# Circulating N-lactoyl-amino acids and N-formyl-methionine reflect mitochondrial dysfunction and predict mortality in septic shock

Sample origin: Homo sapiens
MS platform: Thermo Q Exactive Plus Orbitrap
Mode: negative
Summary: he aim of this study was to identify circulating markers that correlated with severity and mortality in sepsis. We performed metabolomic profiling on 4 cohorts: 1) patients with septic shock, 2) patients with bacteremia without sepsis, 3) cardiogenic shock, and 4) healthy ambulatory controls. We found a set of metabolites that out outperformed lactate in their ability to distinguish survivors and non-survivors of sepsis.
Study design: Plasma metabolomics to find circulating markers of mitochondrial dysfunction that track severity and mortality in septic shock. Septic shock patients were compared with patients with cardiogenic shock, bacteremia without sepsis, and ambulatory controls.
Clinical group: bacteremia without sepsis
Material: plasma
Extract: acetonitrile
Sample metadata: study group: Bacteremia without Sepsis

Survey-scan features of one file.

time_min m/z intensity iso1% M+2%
6.22 97.027 3.9e5 - -
6.22 79.451 3.8e5 - -
6.22 553.988 3.6e5 - -
6.22 304.843 3.4e5 - -
6.22 688.974 2.8e5 - -
6.22 967.966 2.7e5 - -
6.22 587.475 2.6e5 - -
6.22 73.002 2.2e5 - -
6.22 322.000 1.6e5 - -
6.23 647.971 4.3e5 - -
6.23 141.934 3.3e5 - -
6.23 606.970 2.6e5 - -
6.23 565.969 2.4e5 - -
6.23 763.463 2.0e5 - -
6.25 353.149 4.3e5 - -
6.25 598.954 3.5e5 - -
6.27 131.046 5.2e5 - -
6.27 85.004 4.7e5 - -
6.27 76.970 3.3e5 - -
6.27 434.949 2.3e5 - -
6.27 516.951 2.1e5 - -
6.27 262.955 1.2e5 - -
6.27 196.983 1.1e5 - -
6.27 112.986 9.5e4 - -
6.27 113.036 9.1e4 - -
6.29 104.036 5.7e5 - -
6.29 164.978 3.5e5 - -
6.29 352.945 2.8e5 - -
6.29 270.942 2.2e5 - -
6.29 118.051 1.6e5 - -
6.29 80.012 1.5e5 - -
6.29 215.033 1.2e5 - -
6.29 327.068 1.1e5 - -
6.29 474.941 1.1e5 - -
6.29 193.035 1.1e5 - -
6.29 162.960 1.1e5 - -
6.29 176.984 1.1e5 - -
6.29 141.042 9.9e4 - -
6.29 157.994 6.5e4 - -
6.31 347.003 3.9e5 - -
6.31 129.019 2.5e5 - -
6.31 117.019 2.1e5 - -
6.31 131.035 1.3e5 - -
6.31 158.939 1.3e5 - -
6.31 621.036 1.3e5 - -
6.31 121.044 1.2e5 - -
6.31 215.010 1.2e5 - -
6.31 99.020 8.4e4 - -
6.31 96.970 8.1e4 - -
6.31 111.020 7.7e4 - -
6.31 72.009 7.6e4 - -
6.31 370.981 7.3e4 - -
6.31 102.064 6.7e4 - -
6.31 201.088 6.1e4 - -
6.31 102.056 5.5e4 - -
6.31 125.035 5.4e4 - -
6.31 120.038 4.0e4 - -
6.31 256.236 2.9e4 - -
6.33 146.046 6.2e5 - -
6.33 671.077 6.2e5 - -
6.33 132.030 5.5e5 - -
6.33 581.044 4.6e5 - -
6.33 693.058 4.3e5 - -
6.33 135.027 2.9e5 - -
6.33 351.009 2.8e5 - -
6.33 190.036 2.7e5 - -
6.33 395.056 2.5e5 - -
6.33 457.030 2.5e5 - -
6.33 431.023 2.1e5 - -
6.33 117.016 2.0e5 - -
6.33 539.033 1.9e5 - -
6.33 157.523 1.9e5 - -
6.33 78.265 1.5e5 - -
6.33 605.005 1.4e5 - -
6.33 663.047 1.4e5 - -
6.33 131.083 1.2e5 - -
6.33 174.088 1.2e5 - -
6.33 115.004 1.1e5 - -
6.33 391.001 8.7e4 - -
6.33 127.051 8.6e4 - -
6.33 122.025 7.7e4 - -
6.33 562.995 6.4e4 - -
6.33 175.072 4.9e4 - -
6.33 118.005 3.8e4 - -
6.33 242.985 3.5e4 - -
6.35 100.986 5.5e5 - -
6.35 261.073 4.7e5 - -
6.35 166.984 3.1e5 - -
6.35 341.999 2.4e5 - -
6.35 147.030 2.4e5 - -
6.35 201.025 1.4e5 - -
6.35 203.067 1.1e5 - -
6.35 174.041 6.5e4 - -
6.35 353.007 5.6e4 - -
6.35 177.040 3.8e4 - -
6.35 130.051 3.3e4 - -
6.37 173.009 3.9e5 - -
6.37 195.051 3.7e5 - -
6.37 137.036 1.7e5 - -
6.37 87.045 1.4e5 - -
6.37 293.176 1.2e5 - -
6.37 85.030 1.2e5 - -
6.37 176.044 1.2e5 - -
6.37 165.040 9.7e4 - -
6.37 99.020 8.7e4 - -
6.37 221.067 7.3e4 - -
6.37 136.052 7.1e4 - -
6.37 197.093 7.1e4 - -
6.37 227.005 6.8e4 - -
6.37 145.050 6.5e4 - -
6.37 110.072 4.8e4 - -
6.37 110.036 4.6e4 - -
6.37 90.028 4.0e4 - -
6.37 137.996 3.9e4 - -
6.37 120.057 3.8e4 - -
6.37 710.970 3.6e4 - -
6.37 127.015 2.2e4 - -
6.39 135.030 3.1e5 - -
6.39 103.004 7.0e4 - -
6.39 93.046 6.6e4 - -
6.39 376.907 5.7e4 - -
6.39 105.019 4.6e4 - -
6.39 130.041 3.4e4 - -
6.39 166.062 3.2e4 - -
6.41 94.981 6.5e5 - -
6.41 155.046 1.1e5 - -
6.41 114.933 9.7e4 - -
6.41 310.935 9.6e4 - -
6.41 126.905 6.5e4 - -
6.41 99.009 3.3e4 - -
6.41 108.020 2.9e4 - -
6.41 160.911 2.6e4 - -
6.41 205.974 2.4e4 - -
6.41 123.020 2.3e4 - -
6.43 255.060 5.2e5 8 -
6.43 255.047 2.6e5 - -
6.43 277.042 2.1e5 - -
6.43 352.945 1.8e5 - -
6.43 434.949 1.7e5 - -
6.43 359.045 1.0e5 - -
6.43 116.072 8.7e4 - -
6.43 101.981 4.7e4 - -
6.43 622.916 4.6e4 - -
6.43 257.045 3.3e4 - -
6.43 498.903 3.0e4 - -
6.43 158.912 2.5e4 - -
6.43 656.997 2.2e4 - -
6.45 353.149 6.7e5 - -
6.45 185.076 4.4e5 - -
6.45 105.038 2.7e5 - -
6.45 285.989 1.9e5 - -
6.45 508.218 1.8e5 - -
6.45 389.126 1.5e5 - -
6.45 435.152 1.1e5 - -
6.45 115.076 1.0e5 - -
6.45 352.146 8.5e4 - -
6.45 598.955 6.7e4 - -
6.45 450.922 4.3e4 - -
6.45 122.036 4.0e4 - -
6.45 580.905 3.6e4 - -
6.45 288.998 3.5e4 - -
6.45 96.977 2.7e4 - -
6.45 107.025 2.7e4 - -
6.45 145.098 2.6e4 - -
6.45 441.048 2.6e4 - -
6.45 704.920 2.4e4 - -
6.45 481.040 2.4e4 - -
6.45 311.097 2.2e4 - -
6.45 289.115 2.0e4 - -
6.45 159.030 1.9e4 - -
6.47 416.145 2.2e5 - -
6.47 229.093 2.2e5 - -
6.47 413.170 2.0e5 - -
6.47 180.952 3.5e4 - -
6.47 184.073 3.1e4 - -
6.47 102.038 3.0e4 - -
6.47 646.877 2.9e4 - -
6.47 123.056 2.8e4 - -
6.47 120.020 2.7e4 - -
6.47 728.880 2.5e4 - -
6.47 89.043 2.5e4 - -
6.47 291.121 2.3e4 - -
6.49 335.139 8.6e4 - -
6.49 458.910 7.4e4 - -
6.49 149.055 6.5e4 - -
6.49 123.048 6.2e4 - -
6.49 368.920 4.5e4 - -
6.49 662.909 3.1e4 - -
6.49 416.899 3.1e4 - -
6.49 134.036 2.8e4 - -
6.49 238.093 2.7e4 - -
6.49 135.971 2.7e4 - -
6.49 112.015 2.5e4 - -
6.49 116.960 2.4e4 - -
6.49 548.958 2.2e4 - -
6.49 103.022 2.0e4 - -
6.49 508.964 2.0e4 - -
6.51 344.006 4.5e5 - -
6.51 114.020 1.2e5 - -
6.51 365.988 7.0e4 - -
